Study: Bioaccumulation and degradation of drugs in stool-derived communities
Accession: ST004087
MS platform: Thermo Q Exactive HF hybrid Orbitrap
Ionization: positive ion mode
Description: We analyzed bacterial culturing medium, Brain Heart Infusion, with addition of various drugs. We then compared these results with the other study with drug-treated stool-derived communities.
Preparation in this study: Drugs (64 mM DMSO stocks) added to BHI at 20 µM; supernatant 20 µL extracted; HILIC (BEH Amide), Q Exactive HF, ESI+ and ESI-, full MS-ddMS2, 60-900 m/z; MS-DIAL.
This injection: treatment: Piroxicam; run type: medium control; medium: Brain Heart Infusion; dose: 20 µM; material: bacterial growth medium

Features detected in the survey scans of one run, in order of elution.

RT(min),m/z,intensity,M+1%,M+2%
0.37,488.1941,1.6e6,-,-
0.37,226.0121,1.3e6,-,-
0.37,112.0182,1.2e6,-,-
0.37,433.8192,1.1e6,-,-
0.37,490.1920,1.0e6,-,-
0.37,61.0402,9.2e5,-,-
0.37,171.1492,8.8e5,-,-
0.37,129.9587,8.1e5,-,-
0.37,402.2855,6.3e5,-,-
0.37,202.1227,5.5e5,-,-
0.37,207.1242,5.1e5,-,-
0.37,209.9461,5.0e5,-,-
0.37,341.9237,4.9e5,-,-
0.37,630.4588,4.1e5,-,-
0.37,218.1539,3.9e5,-,-
0.37,660.5770,3.8e5,-,-
0.37,197.0009,3.7e5,-,-
0.37,160.9645,3.3e5,-,-
0.38,614.4638,2.8e6,-,-
0.38,205.1435,2.2e6,-,-
0.38,605.3920,1.6e6,-,-
0.38,477.3648,1.6e6,-,-
0.38,358.2012,1.4e6,-,-
0.38,188.9786,8.9e5,-,-
0.38,325.2010,7.9e5,-,-
0.38,137.0001,6.7e5,-,-
0.38,228.0075,5.0e5,-,-
0.38,135.0806,4.5e5,-,-
0.38,181.0145,3.8e5,-,-
0.38,565.5668,3.6e5,-,-
0.38,537.5359,3.5e5,-,-
0.38,338.3419,3.2e6,-,-
0.38,367.2304,1.1e6,-,-
0.38,220.1697,8.5e5,-,-
0.38,228.1959,8.0e5,-,-
0.38,384.3471,6.4e5,-,-
0.38,158.1540,5.9e5,-,-
0.38,602.4273,5.4e5,-,-
0.38,585.4007,4.3e5,-,-
0.39,559.1657,2.8e6,31,-
0.39,179.1543,2.6e6,-,-
0.39,177.1122,2.4e6,-,-
0.39,239.1279,2.4e6,-,-
0.39,600.1918,2.3e6,-,-
0.39,163.0754,1.6e6,-,-
0.39,213.1387,1.5e6,-,-
0.39,217.1072,9.6e5,-,-
0.39,188.1280,4.9e5,-,-
0.40,211.0866,4.3e6,-,-
0.40,130.0500,2.4e6,-,-
0.40,172.9564,2.1e6,-,-
0.40,359.3155,2.0e6,-,-
0.40,472.2363,1.9e6,-,-
0.40,454.2619,1.8e6,-,-
0.40,248.1477,1.6e6,-,-
0.40,333.7707,1.3e6,-,-
0.40,330.3820,1.3e6,-,-
0.40,500.2670,1.3e6,-,-
0.40,147.1129,9.3e5,-,-
0.40,64.0163,7.8e5,-,-
0.40,174.9535,6.9e5,-,-
0.40,178.1226,5.8e5,-,-
0.40,431.9948,4.4e6,-,-
0.40,468.0426,4.2e6,-,-
0.40,331.2847,3.9e6,-,-
0.40,234.1323,2.9e6,-,-
0.40,427.0158,2.7e6,-,-
0.40,222.1852,2.7e6,-,-
0.40,83.2672,2.7e6,-,-
0.40,426.2298,2.4e6,-,-
0.40,355.2837,2.4e6,-,-
0.40,531.9200,2.3e6,26,-
0.40,164.0819,2.1e6,-,-
0.40,433.9956,1.9e6,-,-
0.40,83.2688,1.8e6,-,-
0.40,135.0918,1.7e6,-,-
0.40,473.0223,1.3e6,-,-
0.40,313.2743,1.1e6,-,-
0.40,188.0005,1.1e6,-,-
0.40,151.1231,1.1e6,-,-
0.40,376.3418,1.0e6,-,-
0.40,369.2456,1.0e6,-,-
0.40,250.1648,1.0e6,-,-
0.40,83.5154,7.1e5,-,-
0.40,83.5169,5.7e5,-,-
0.40,175.1190,5.6e5,-,-
0.40,168.9966,5.3e5,-,-
0.40,341.3046,5.0e5,-,-
0.40,474.2373,4.6e5,-,-
0.40,183.9817,3.9e5,-,-
0.41,95.0607,4.3e6,-,-
0.41,327.2533,3.5e6,-,-
0.41,531.1341,3.3e6,26,-
0.41,572.1604,2.6e6,24,17
0.41,345.2643,2.5e6,-,-
0.41,348.3107,1.9e6,-,-
0.41,373.2942,1.9e6,-,-
0.41,91.0546,8.5e5,-,-
0.41,354.0515,7.3e5,-,-
0.41,186.1488,5.6e5,-,-
0.42,73.0653,2.8e6,-,-
0.42,119.0858,2.5e6,-,-
0.42,311.1849,1.5e6,-,-
0.42,229.1336,1.1e6,-,-
0.42,281.1387,1.1e6,-,-
0.42,164.1071,1.0e6,-,-
0.42,146.0601,7.9e5,-,-
0.42,236.1282,5.6e5,-,-
0.42,135.1017,4.3e6,-,-
0.42,181.1336,3.7e6,-,-
0.42,111.0205,3.2e6,-,-
0.42,180.0768,3.1e6,-,-
0.42,422.3477,2.8e6,-,-
0.42,138.0914,2.7e6,-,-
0.42,207.1857,2.7e6,-,-
0.42,170.1176,2.2e6,-,-
0.42,151.0754,2.2e6,-,-
0.42,138.0550,1.8e6,-,-
0.42,184.1333,1.8e6,-,-
0.42,195.1494,1.5e6,-,-
0.42,102.0917,1.4e6,-,-
0.42,218.1176,1.2e6,-,-
0.42,169.9774,1.2e6,-,-
0.42,253.1547,1.0e6,-,-
0.42,251.1854,1.0e6,-,-
0.42,450.3794,1.0e6,-,-
0.42,135.0839,8.5e5,-,-
0.42,133.0649,8.4e5,-,-
0.42,117.0912,7.5e5,-,-
0.42,340.1659,6.8e5,-,-
0.42,97.0651,6.7e5,-,-
0.42,343.2227,6.4e5,-,-
0.42,176.0708,6.2e5,-,-
0.42,257.1286,6.0e5,-,-
0.42,242.1388,5.8e5,-,-
0.42,205.0172,5.2e5,-,-
0.42,327.0081,5.0e5,-,-
0.42,356.1969,4.7e5,-,-
0.42,185.9834,4.2e5,-,-
0.42,200.1646,4.1e5,-,-
0.42,206.1176,4.1e5,-,-
0.42,170.9852,3.8e5,-,-
0.42,283.1652,3.7e5,-,-
0.42,209.0921,3.7e5,-,-
0.42,154.1227,3.2e5,-,-
0.43,231.1124,3.3e6,-,-
0.43,227.1755,3.2e6,-,-
0.43,116.1436,3.0e6,-,-
0.43,213.1599,2.9e6,-,-
0.43,430.2009,2.9e6,-,-
0.43,326.9202,2.8e6,-,-
0.43,210.1126,2.7e6,-,-
0.43,224.0118,2.7e6,-,-
0.43,110.5221,2.4e6,-,-
0.43,393.1221,2.3e6,-,-
0.43,179.1180,2.0e6,-,-
0.43,359.8188,1.9e6,-,-
0.43,178.0864,1.9e6,-,-
0.43,207.1129,1.9e6,-,-
0.43,368.1269,1.7e6,-,-
0.43,356.2544,1.7e6,-,-
0.43,433.8193,1.7e6,-,-
0.43,274.2743,1.6e6,-,-
0.43,261.1599,1.6e6,-,-
0.43,256.1592,1.6e6,-,-
0.43,193.1337,1.6e6,-,-
0.43,354.1116,1.6e6,-,-
0.43,120.0446,1.5e6,-,-
0.43,166.0975,1.5e6,-,-
0.43,285.8937,1.4e6,-,-
0.43,130.1593,1.4e6,-,-
0.43,342.1813,1.2e6,-,-
0.43,168.1020,1.2e6,-,-
0.43,182.1177,1.2e6,-,-
0.43,196.0969,1.2e6,-,-
0.43,453.3077,1.2e6,-,-
0.43,301.2123,1.1e6,-,-
0.43,166.1228,1.1e6,-,-
0.43,65.0061,1.1e6,-,-
0.43,230.1178,1.1e6,-,-
0.43,405.8245,1.1e6,-,-
0.43,190.0863,1.1e6,-,-
0.43,140.0707,1.1e6,-,-
0.43,219.1746,1.0e6,-,-
0.43,241.0971,1.0e6,-,-
0.43,219.1129,9.9e5,-,-
0.43,194.1177,9.9e5,-,-
0.43,182.9949,9.6e5,-,-
0.43,136.0758,9.5e5,-,-
0.43,317.2072,9.5e5,-,-
0.43,223.1442,9.1e5,-,-
0.43,418.2342,8.9e5,-,-
0.43,505.7497,8.9e5,-,-
0.43,89.0601,8.7e5,-,-
0.43,247.1440,8.5e5,-,-
0.43,160.0970,8.2e5,-,-
0.43,208.0970,8.0e5,-,-
0.43,303.9042,7.7e5,-,-
0.43,311.0692,7.6e5,-,-
0.43,215.1181,7.6e5,-,-
0.43,150.0914,7.6e5,-,-
0.43,83.0608,7.4e5,-,-
0.43,173.0921,7.2e5,-,-
0.43,305.2185,7.2e5,-,-
0.43,350.1002,6.8e5,-,-
0.43,122.0603,6.5e5,-,-
0.43,427.1065,6.5e5,-,-
0.43,186.0914,6.2e5,-,-
0.43,202.1438,6.2e5,-,-
0.43,221.1285,6.1e5,-,-
0.43,174.0914,6.1e5,-,-
0.43,252.1709,5.8e5,-,-
0.43,318.7925,5.6e5,-,-
0.43,407.8243,5.6e5,-,-
0.43,400.8452,5.5e5,-,-
0.43,148.0605,5.5e5,-,-
0.43,169.1336,5.5e5,-,-
0.43,177.1024,5.4e5,-,-
0.43,189.1023,5.1e5,-,-
0.43,201.1024,5.1e5,-,-
0.43,141.0660,5.0e5,-,-
0.43,194.0814,4.9e5,-,-
0.43,235.1079,4.6e5,-,-
0.43,109.5218,4.5e5,-,-
0.43,271.2019,4.5e5,-,-
0.43,259.1442,4.4e5,-,-
0.43,206.0813,4.1e5,-,-
0.43,386.0802,3.1e6,17,-
0.43,164.0707,2.6e6,-,-
0.43,287.1966,1.9e6,-,-
0.43,120.0810,1.2e6,-,-
0.43,196.1333,1.2e6,-,-
0.43,532.0104,9.3e5,-,-
0.43,327.9183,9.0e5,-,-
0.43,246.8624,8.4e5,-,-
0.43,191.1178,7.7e5,-,-
0.43,61.2815,7.6e5,-,-
0.43,212.1416,7.2e5,-,-
0.43,364.7977,5.4e5,-,-
0.43,61.2825,5.2e5,-,-
0.43,324.0643,4.9e5,-,-
0.43,176.0820,4.0e5,-,-
0.43,161.0711,3.5e5,-,-
0.43,357.8236,3.2e5,-,-
0.44,86.0968,4.1e6,-,-
0.44,183.1129,3.3e6,12,-
0.44,90.0554,2.7e6,-,-
0.44,169.0608,7.2e5,-,-
0.44,170.0812,6.8e5,-,-
0.44,91.0216,6.8e5,-,-
0.44,146.0812,6.4e5,-,-
0.44,174.0762,4.0e5,-,-
0.44,327.0300,3.7e5,-,-
0.45,370.0521,2.2e6,14,-
0.45,158.0813,1.4e6,-,-
0.45,192.1132,1.1e6,-,-
0.45,130.0864,1.1e6,-,-
0.45,379.1066,1.0e6,-,-
0.45,160.0758,8.9e5,-,-
0.45,311.1964,8.7e5,-,-
0.45,186.1126,8.2e5,-,-
0.45,107.0529,7.7e5,-,-
0.45,358.1764,7.3e5,-,-
0.45,126.0552,6.7e5,-,-
0.45,120.0658,6.0e5,-,-
0.45,306.1212,5.8e5,-,-
0.45,127.0867,5.6e5,-,-
0.45,336.0845,5.4e5,-,-
0.45,267.1107,5.2e5,-,-
0.45,119.0606,5.2e5,-,-
0.45,163.0867,4.8e5,-,-
0.45,150.0584,4.7e5,-,-
0.45,515.9825,4.6e5,-,-
0.45,268.2022,4.5e5,-,-
0.45,187.1078,4.2e5,-,-
0.45,326.0468,4.1e5,-,-
0.45,130.0653,3.8e5,-,-
0.45,246.1258,3.5e5,-,-
0.45,226.1550,3.3e5,-,-
0.45,122.0966,4.4e6,9,-
0.45,188.0931,3.2e6,-,-
0.45,220.1446,3.1e6,14,-
0.45,108.0811,1.9e6,-,-
0.45,124.0759,1.9e6,-,-
0.45,151.0867,1.8e6,-,-
0.45,133.0762,1.7e6,-,-
0.45,188.0741,1.4e6,-,-
0.45,199.1886,1.1e6,-,-
0.45,209.1286,1.1e6,-,-
0.45,300.1708,1.0e6,-,-
0.45,192.1019,8.0e5,-,-
0.45,268.0508,7.7e5,-,-
0.45,318.8869,6.6e5,-,-
0.45,215.1391,5.2e5,-,-
0.45,155.1180,5.2e5,-,-
0.45,190.1187,5.1e5,-,-
0.45,157.1336,5.0e5,-,-
0.45,147.9838,4.7e5,-,-
0.45,410.1711,4.6e5,-,-
0.45,149.0234,3.9e5,-,-
0.45,199.9755,3.4e5,-,-
0.46,96.0447,2.9e6,13,-
0.46,128.0708,2.2e6,-,-
0.46,385.9257,2.2e6,12,14
0.46,140.1071,8.9e5,-,-
0.46,286.1550,5.7e5,-,-
0.46,680.4799,4.6e5,-,-
0.46,258.0061,3.2e5,-,-
0.47,233.1034,1.3e6,-,-
0.47,61.0402,1.2e6,-,-
0.47,201.9910,9.5e5,-,-
0.47,105.9543,4.5e5,-,-
0.47,183.9850,4.1e5,-,-
0.47,64.0163,3.9e5,-,-
0.47,100.1124,3.6e5,-,-
0.47,360.0232,3.5e5,-,-
0.47,182.1290,3.5e5,-,-
0.47,162.0663,4.3e6,-,-
0.47,281.0221,3.1e6,14,13
0.47,326.0799,2.0e6,16,-
0.47,201.1234,1.2e6,-,-
0.47,198.1241,6.8e5,-,-
0.47,240.1230,4.8e5,-,-
0.47,158.1540,4.6e5,-,-
0.47,147.0917,4.4e5,-,-
0.47,341.9239,4.3e5,-,-
0.47,182.9758,4.2e5,-,-
0.47,115.0949,4.2e5,-,-
0.47,379.9631,4.1e5,-,-
0.47,106.0502,3.4e5,-,-
0.48,239.9954,2.7e6,-,-
0.48,255.0765,2.3e6,-,-
0.48,194.1289,1.2e6,-,-
0.48,317.2071,1.1e6,-,-
0.48,239.0114,5.9e5,-,-
0.48,384.3473,5.8e5,-,-
0.48,276.1232,4.2e5,-,-
0.48,367.1064,4.1e5,-,-
0.48,76.0398,3.3e5,-,-
0.49,315.1915,1.3e6,-,-
0.49,354.2388,1.1e6,-,-
0.49,228.1231,7.7e5,-,-
0.49,230.1752,7.5e5,-,-
0.49,74.0605,4.2e5,-,-
0.49,338.3420,4.2e5,-,-
0.49,327.1915,8.3e5,-,-
0.49,342.9315,6.1e5,-,-
0.49,163.0696,4.1e5,-,-
0.49,99.0138,3.2e5,-,-
0.50,197.0009,4.7e6,-,-
0.50,155.9743,1.9e6,-,-
0.50,301.1758,1.3e6,-,-
0.50,199.0011,1.1e6,-,-
0.50,215.0850,1.1e6,-,-
0.50,133.1054,9.7e5,-,-
0.50,297.0533,9.2e5,-,-
0.50,216.1596,7.5e5,-,-
0.50,214.1070,6.6e5,-,-
0.50,173.9849,5.3e5,-,-
0.50,156.0656,5.0e5,-,-
0.50,303.1915,4.1e5,-,-
0.50,335.1965,3.5e5,-,-
0.50,458.1379,3.4e5,-,-
0.50,218.1540,3.4e5,-,-
0.50,195.0056,3.2e5,-,-
0.50,251.1392,3.1e5,-,-
0.51,100.0760,1.7e6,-,-
0.51,86.0604,1.3e6,-,-
0.51,303.0428,1.2e6,-,-
0.51,340.2232,1.1e6,-,-
0.51,110.5221,1.0e6,-,-
0.51,407.9466,7.8e5,-,-
0.51,442.9834,6.2e5,-,-
0.51,264.1594,5.5e5,-,-
0.51,214.1437,4.0e5,-,-
0.51,565.5666,3.7e5,-,-
0.51,269.1497,3.4e5,-,-
0.51,111.0205,1.4e6,-,-
0.51,287.1602,6.7e5,-,-
0.51,70.0657,4.4e5,-,-
0.51,156.1384,3.6e5,-,-
0.51,99.5126,3.3e5,-,-
0.51,305.1861,3.3e5,-,-
0.51,266.1500,3.2e5,-,-
0.52,144.1020,1.8e6,-,-
0.52,99.0140,4.7e5,-,-
0.52,82.0656,3.2e5,-,-
0.53,257.1861,3.7e6,13,-
0.53,124.0871,3.5e6,8,18
0.53,140.0900,2.6e6,-,-
0.53,121.0762,2.2e6,-,-
0.53,271.2017,2.0e6,-,-
0.53,116.0708,1.8e6,-,-
0.53,185.1285,1.7e6,-,-
0.53,239.1390,1.3e6,-,-
0.53,172.0969,1.2e6,-,-
0.53,206.1289,7.2e5,-,-
0.53,112.0182,6.9e5,-,-
0.53,291.1705,6.7e5,-,-
0.53,226.1075,6.4e5,-,-
